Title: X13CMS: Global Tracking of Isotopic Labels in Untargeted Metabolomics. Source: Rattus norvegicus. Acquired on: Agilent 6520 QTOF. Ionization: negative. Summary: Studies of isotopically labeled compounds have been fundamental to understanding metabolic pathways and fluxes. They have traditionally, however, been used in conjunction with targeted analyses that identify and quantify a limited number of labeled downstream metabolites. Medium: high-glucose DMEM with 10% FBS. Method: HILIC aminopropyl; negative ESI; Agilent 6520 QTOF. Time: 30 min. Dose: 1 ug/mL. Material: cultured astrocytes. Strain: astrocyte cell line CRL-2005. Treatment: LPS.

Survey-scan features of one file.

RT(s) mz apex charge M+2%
914 666.942 2.1e4 1 66
914 373.007 3.1e4 1 -
915 455.009 2.5e4 1 -
915 537.012 2.5e4 1 -
915 701.016 1.8e4 1 -
916 619.014 2.1e4 1 -
923 59.014 4.4e5 - -
925 854.990 2.8e4 - -
931 552.031 7.1e4 - -
932 936.991 2.3e4 1 -
934 1018.992 1.8e4 - -
937 879.034 5.8e4 - -
937 471.030 1.6e4 - -
938 1043.034 2.4e4 - -
939 633.030 3.4e5 - -
939 143.021 1.8e4 - -
940 470.028 6.3e4 - -
942 634.033 6.0e4 - -
944 387.023 5.5e5 1 3
944 305.021 5.2e5 - -
944 469.025 4.8e5 - -
944 224.021 2.2e4 - -
944 880.035 1.5e4 - -
944 715.032 2.7e5 - -
944 797.033 9.2e4 1 -
945 961.035 3.8e4 - -
945 635.034 1.7e4 - -
945 717.036 1.6e4 1 -
946 551.028 4.7e5 - -
946 553.032 1.9e4 - -
947 142.019 8.0e4 - -
952 141.016 1.7e6 - -
955 716.035 5.5e4 - -
958 223.018 3.0e5 - -
958 306.024 4.5e4 - -
991 662.055 1.7e4 1 -
991 498.051 1.7e4 - -
992 88.040 2.9e4 - -
993 416.049 1.8e4 - -
993 744.051 1.8e4 - -
996 580.053 1.8e4 1 -
996 334.047 1.6e4 - -
997 170.042 3.1e4 - -
1013 694.057 1.8e4 1 -
1014 180.065 1.0e5 - -
1014 612.055 1.7e4 - -
1015 530.054 1.7e4 1 -
1016 448.053 1.9e4 - -
1017 262.067 3.4e4 - -
1035 124.006 7.2e4 - -
1039 206.008 3.0e4 - -
1065 690.987 6.3e4 - -
1066 772.988 3.8e4 - -
1067 692.986 2.4e4 - -
1073 610.983 2.7e4 - -
1077 526.983 9.1e4 - -
1079 830.946 1.8e4 1 76
1080 608.985 7.6e4 - -
1083 528.981 3.2e4 1 -
1083 748.945 2.2e4 - -
1083 750.943 1.6e4 1 24
1084 446.979 3.5e4 - -
1085 444.981 1.0e5 - -
1086 666.943 2.8e4 - -
1088 280.976 1.0e5 1 32
1090 586.941 2.0e4 - -
1091 362.979 1.3e5 - -
1091 502.939 3.0e4 - -
1091 504.939 2.0e4 1 20
1092 364.976 4.4e4 1 -
1093 420.937 3.4e4 - -
1094 118.969 1.0e5 - -
1094 668.943 2.0e4 - -
1095 584.941 3.0e4 - -
1096 338.934 3.9e4 1 66
1096 422.934 2.2e4 - -
1096 198.974 3.9e4 - -
1097 116.972 3.2e5 - -
1109 256.932 2.0e4 - -
1115 528.059 2.2e4 - -
1120 282.055 3.2e4 - -
1122 364.057 3.3e4 - -
1122 446.058 3.2e4 - -
1125 200.052 1.7e5 1 2
1125 171.026 2.8e4 - -
1128 156.026 3.7e4 1 -
1136 230.063 2.8e4 1 -
1139 215.061 3.2e4 1 -
1142 259.089 8.9e4 1 -
1142 249.049 2.1e4 - -
1144 176.008 1.0e5 - -
1144 178.005 3.4e4 1 -
1145 108.012 2.4e4 - -
1146 118.050 3.0e5 - -
1146 304.132 1.9e4 - -
1148 74.025 5.7e4 1 -
1149 131.984 2.8e4 - -
1149 119.049 1.8e4 - -
1152 221.051 3.2e4 - -
1154 286.099 1.8e4 1 -
1173 309.065 2.0e4 - -
1195 181.037 8.3e4 1 -
1196 203.019 1.6e5 1 33
1196 313.110 2.8e4 1 -
1196 127.050 2.6e4 - -
1197 227.063 6.8e4 1 -
1198 546.940 2.0e4 1 -
1198 371.068 2.0e4 1 40
1198 285.021 1.9e4 - -
1198 604.898 1.8e4 1 -
1198 544.942 1.7e4 1 -
1199 145.061 1.1e6 1 -
1199 183.034 2.8e4 1 -
1199 488.982 1.5e4 - -
1200 429.026 2.0e4 1 -
1202 260.977 5.3e4 1 64
1204 318.935 3.1e4 - -
1204 320.933 3.0e4 1 -
1204 378.891 1.8e4 - -
1208 436.849 2.1e4 - -
1212 494.807 1.9e4 - -
1212 247.039 1.7e4 - -
1214 496.804 1.6e4 - -
1239 34.970 2.1e4 - -
1246 796.414 1.8e4 - -
1253 794.418 2.0e4 - -
1261 161.992 2.9e4 - -
1267 104.035 1.9e5 - -
1288 268.799 8.5e4 - -
1289 504.626 2.3e4 - -
1291 500.631 2.4e4 - -
1291 384.715 1.8e4 - -
1292 150.885 3.9e4 - -
1292 272.793 1.8e4 - -
1293 502.629 3.3e4 - -
1293 560.587 2.7e4 - -
1293 562.584 2.3e4 - -
1293 446.667 1.9e4 - -
1293 558.590 1.8e4 1 -
1293 328.754 2.3e4 - -
1294 444.670 2.7e4 - -
1294 386.712 1.8e4 - -
1295 270.796 5.5e4 - -
1295 442.673 2.4e4 - -
1296 208.843 1.9e4 - -
1297 266.802 5.2e4 - -
1298 326.757 2.8e4 - -
1300 210.840 2.6e4 - -
1303 152.882 4.0e4 - -
1306 96.922 3.9e4 - -
1307 92.928 3.7e5 - -
1308 94.925 2.4e5 - -
1321 286.770 1.8e4 - -
1322 284.772 2.6e4 - -
1324 282.775 1.6e4 - -
1334 132.011 3.4e4 1 -
1338 154.061 9.4e4 - -
1350 300.746 2.0e4 - -
1363 298.158 4.0e4 1 -
1363 334.134 2.9e4 1 -
1365 112.895 1.8e4 - -
1370 108.901 1.1e5 - -
1371 110.898 8.3e4 - -
1378 293.031 2.7e4 - -
1378 332.141 1.6e4 - -
1379 209.079 4.2e4 - -
1380 125.000 1.6e4 - -
1382 89.024 6.6e6 1 1
1382 92.034 3.3e5 - -
1382 43.020 9.1e4 - -
1382 179.054 2.3e4 - -
1383 162.955 5.5e4 - -
1383 148.979 3.9e4 - -
1383 164.953 2.2e4 - -
1384 146.982 1.1e5 - -
1384 171.026 9.3e4 - -
1384 217.010 8.7e4 - -
1384 221.011 7.0e4 - -
1384 187.000 3.8e4 - -
1386 201.036 2.9e5 1 2
1386 204.046 2.5e4 - -
1386 301.092 1.6e4 - -
1388 172.984 1.8e4 - -
1392 141.016 1.7e5 1 -
1394 157.000 8.2e4 1 -
1395 59.014 1.9e5 - -
1399 173.103 8.3e4 1 -
1403 127.000 1.2e5 1 -
1406 142.974 5.1e4 - -
1407 241.089 2.0e4 1 -
1410 102.956 3.2e4 - -
1443 128.959 8.7e4 - -
1444 112.985 1.9e5 1 -
1449 44.999 1.6e5 1 -
1449 286.088 1.8e4 1 -
1449 264.932 1.6e4 - -
1450 218.101 1.1e5 1 -
1460 211.996 4.6e4 1 10
1461 196.021 9.4e4 1 2
1475 128.034 1.0e6 1 1
